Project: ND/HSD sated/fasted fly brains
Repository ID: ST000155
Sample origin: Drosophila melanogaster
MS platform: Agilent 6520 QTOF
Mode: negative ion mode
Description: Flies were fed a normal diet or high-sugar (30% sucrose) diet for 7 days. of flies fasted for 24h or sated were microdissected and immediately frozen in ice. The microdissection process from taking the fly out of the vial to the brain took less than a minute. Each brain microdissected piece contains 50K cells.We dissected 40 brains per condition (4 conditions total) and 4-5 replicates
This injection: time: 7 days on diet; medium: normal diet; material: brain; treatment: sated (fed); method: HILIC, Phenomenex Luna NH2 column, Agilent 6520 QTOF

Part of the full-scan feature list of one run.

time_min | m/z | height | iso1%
26.16 | 431.831 | 7.4e2 | -
26.18 | 330.906 | 1.3e3 | -
26.18 | 270.932 | 1.0e3 | -
26.18 | 332.891 | 8.2e2 | -
26.18 | 348.858 | 7.4e2 | -
26.19 | 516.799 | 8.3e2 | -
26.21 | 138.937 | 1.4e3 | -
26.21 | 630.794 | 9.9e2 | -
26.21 | 478.834 | 8.9e2 | -
26.21 | 134.973 | 8.8e2 | -
26.23 | 155.061 | 1.1e3 | -
26.23 | 595.794 | 9.9e2 | -
26.23 | 554.817 | 9.5e2 | -
26.23 | 621.825 | 9.3e2 | -
26.23 | 330.850 | 9.1e2 | -
26.24 | 257.924 | 2.7e3 | -
26.24 | 371.868 | 1.3e3 | -
26.24 | 416.874 | 1.3e3 | -
26.24 | 374.855 | 1.3e3 | -
26.24 | 378.990 | 8.4e2 | -
26.24 | 838.744 | 7.8e2 | -
26.24 | 332.882 | 7.8e2 | -
26.28 | 212.914 | 1.1e3 | -
26.28 | 640.782 | 9.7e2 | -
26.28 | 551.814 | 8.6e2 | -
26.29 | 287.913 | 7.8e2 | -
26.31 | 318.888 | 2.2e3 | -
26.31 | 311.901 | 1.4e3 | -
26.31 | 314.890 | 1.1e3 | -
26.31 | 208.071 | 7.9e2 | -
26.31 | 559.808 | 7.7e2 | -
26.33 | 254.905 | 1.5e3 | -
26.33 | 502.836 | 8.6e2 | 42
26.33 | 550.768 | 8.3e2 | -
26.33 | 613.786 | 7.5e2 | -
26.36 | 492.800 | 7.3e2 | -
26.38 | 1030.006 | 1.1e3 | -
26.38 | 537.805 | 9.0e2 | -
26.39 | 612.786 | 1.4e3 | -
26.41 | 198.952 | 8.2e2 | -
26.41 | 319.887 | 7.4e2 | -
26.44 | 413.869 | 1.5e3 | -
26.48 | 413.825 | 1.3e3 | -
26.48 | 441.875 | 1.3e3 | -
26.48 | 197.042 | 8.8e2 | -
26.48 | 716.760 | 7.6e2 | -
26.48 | 271.884 | 7.3e2 | -
26.49 | 155.063 | 9.0e2 | -
26.54 | 259.923 | 1.6e3 | -
26.58 | 520.851 | 1.2e3 | 33
26.58 | 674.795 | 8.5e2 | -
26.59 | 254.906 | 1.7e3 | -
26.59 | 150.942 | 8.4e2 | -
26.59 | 285.048 | 7.7e2 | -
26.63 | 374.854 | 1.2e3 | -
26.63 | 1041.034 | 7.5e2 | -
26.66 | 254.957 | 9.1e2 | -
26.68 | 413.871 | 1.5e3 | -
26.73 | 287.914 | 7.9e2 | -
26.73 | 313.902 | 7.4e2 | -
26.74 | 432.833 | 9.4e2 | -
26.74 | 276.930 | 8.9e2 | -
26.74 | 373.859 | 7.6e2 | -
26.78 | 552.818 | 2.8e3 | -
26.78 | 150.938 | 8.4e2 | -
26.79 | 137.937 | 1.7e3 | -
26.79 | 271.880 | 7.5e2 | -
26.81 | 536.807 | 2.5e3 | -
26.81 | 77.041 | 1.7e3 | -
26.83 | 122.033 | 2.2e3 | -
26.83 | 353.858 | 1.3e3 | -
26.83 | 760.767 | 1.3e3 | 68
26.83 | 554.813 | 1.0e3 | -
26.84 | 372.865 | 1.6e3 | -
26.84 | 196.907 | 1.4e3 | -
26.84 | 176.932 | 1.3e3 | -
26.86 | 580.814 | 2.2e3 | -
26.86 | 657.793 | 1.4e3 | -
26.86 | 314.890 | 1.2e3 | -
26.86 | 516.808 | 9.2e2 | -
26.86 | 550.767 | 8.9e2 | -
26.86 | 319.889 | 7.2e2 | -
26.88 | 430.834 | 2.5e3 | 40
26.88 | 192.903 | 2.3e3 | -
26.88 | 734.769 | 1.4e3 | -
26.88 | 595.795 | 1.3e3 | -
26.88 | 150.943 | 9.5e2 | -
26.88 | 551.811 | 8.4e2 | -
26.88 | 733.768 | 7.2e2 | -
26.89 | 577.819 | 2.5e3 | -
26.89 | 638.783 | 2.3e3 | 55
26.89 | 272.881 | 1.2e3 | -
26.89 | 212.914 | 1.2e3 | -
26.89 | 838.743 | 9.0e2 | -
26.89 | 356.994 | 8.7e2 | -
26.89 | 400.863 | 7.5e2 | -
26.91 | 533.812 | 1.9e3 | -
26.91 | 596.814 | 1.7e3 | -
26.91 | 371.869 | 1.6e3 | -
26.91 | 681.792 | 9.0e2 | -
26.91 | 864.740 | 8.0e2 | -
26.91 | 1002.931 | 7.9e2 | -
26.91 | 491.802 | 7.4e2 | -
26.93 | 276.933 | 7.4e2 | -
26.96 | 340.892 | 7.8e2 | -
26.98 | 663.788 | 1.2e3 | 74
26.98 | 699.797 | 8.3e2 | -
27.01 | 257.925 | 2.8e3 | -
27.01 | 288.909 | 2.4e3 | -
27.01 | 254.904 | 1.4e3 | -
27.01 | 150.939 | 8.5e2 | -
27.01 | 597.820 | 8.1e2 | -
27.01 | 735.768 | 7.2e2 | -
27.03 | 214.914 | 2.4e3 | -
27.03 | 288.910 | 2.1e3 | -
27.03 | 413.861 | 1.8e3 | -
27.03 | 339.897 | 1.3e3 | -
27.03 | 655.793 | 1.2e3 | -
27.03 | 726.789 | 8.0e2 | -
27.03 | 716.760 | 7.7e2 | -
27.04 | 656.792 | 2.4e3 | -
27.04 | 682.790 | 1.6e3 | 59
27.04 | 560.806 | 1.4e3 | -
27.04 | 337.064 | 1.0e3 | -
27.04 | 312.980 | 8.0e2 | -
27.04 | 317.892 | 7.7e2 | -
27.06 | 259.921 | 2.2e3 | -
27.08 | 253.018 | 1.3e3 | -
27.08 | 291.088 | 1.0e3 | -
27.08 | 275.880 | 9.5e2 | -
27.09 | 499.842 | 1.5e3 | -
27.09 | 622.823 | 1.4e3 | 64
27.09 | 226.011 | 7.7e2 | -
27.11 | 439.876 | 2.6e3 | -
27.11 | 276.928 | 1.0e3 | -
27.11 | 226.008 | 9.0e2 | -
27.13 | 553.818 | 1.3e3 | -
27.13 | 502.838 | 1.1e3 | -
27.13 | 212.913 | 1.0e3 | -
27.13 | 762.766 | 7.6e2 | -
27.14 | 380.905 | 2.3e3 | 37
27.14 | 458.830 | 2.1e3 | -
27.14 | 415.874 | 2.0e3 | -
27.14 | 520.847 | 1.9e3 | -
27.14 | 225.511 | 1.8e3 | -
27.14 | 312.985 | 9.7e2 | -
27.14 | 332.893 | 8.6e2 | -
27.14 | 272.880 | 8.2e2 | -
27.14 | 435.081 | 8.0e2 | -
27.16 | 315.025 | 2.1e3 | 40
27.16 | 441.872 | 2.0e3 | -
27.16 | 501.839 | 1.6e3 | -
27.16 | 477.839 | 1.5e3 | -
27.16 | 364.890 | 1.4e3 | -
27.16 | 176.930 | 9.9e2 | -
27.18 | 413.874 | 2.3e3 | -
27.18 | 186.976 | 1.5e3 | -
27.18 | 637.786 | 1.2e3 | -
27.19 | 579.816 | 2.5e3 | -
27.19 | 502.836 | 1.1e3 | -
27.19 | 559.806 | 7.7e2 | -
27.19 | 621.831 | 7.4e2 | -
27.21 | 517.851 | 2.9e3 | -
27.21 | 490.801 | 1.6e3 | -
27.21 | 276.881 | 1.1e3 | -
27.21 | 358.878 | 9.5e2 | -
27.21 | 198.954 | 9.1e2 | -
27.21 | 150.937 | 7.7e2 | -
27.23 | 196.904 | 1.6e3 | -
27.23 | 442.870 | 1.5e3 | -
27.23 | 691.974 | 1.1e3 | -
27.23 | 296.882 | 7.7e2 | -
27.24 | 1030.014 | 1.8e3 | -
27.24 | 968.004 | 1.6e3 | -
27.24 | 691.969 | 1.6e3 | -
27.24 | 794.011 | 1.2e3 | -
27.24 | 379.909 | 1.1e3 | -
27.24 | 1015.985 | 8.0e2 | -
27.26 | 235.182 | 1.7e3 | -
27.26 | 312.985 | 9.0e2 | -
27.28 | 477.839 | 1.7e3 | -
27.28 | 276.110 | 1.3e3 | -
27.28 | 210.995 | 8.2e2 | -
27.28 | 295.889 | 7.4e2 | -
27.29 | 519.849 | 2.6e3 | -
27.29 | 682.794 | 1.4e3 | -
27.29 | 431.831 | 8.9e2 | -
27.29 | 356.992 | 7.9e2 | -
27.29 | 400.861 | 7.2e2 | -
27.31 | 272.881 | 8.9e2 | -
27.31 | 595.808 | 7.5e2 | -
27.33 | 478.839 | 9.1e2 | -
27.33 | 914.723 | 7.8e2 | 83
27.34 | 923.733 | 2.1e3 | 109
27.34 | 413.824 | 1.8e3 | -
27.34 | 554.817 | 8.9e2 | -
27.34 | 693.452 | 8.6e2 | -
27.34 | 256.234 | 7.8e2 | -
27.34 | 380.967 | 7.7e2 | -
27.36 | 416.270 | 1.0e3 | -
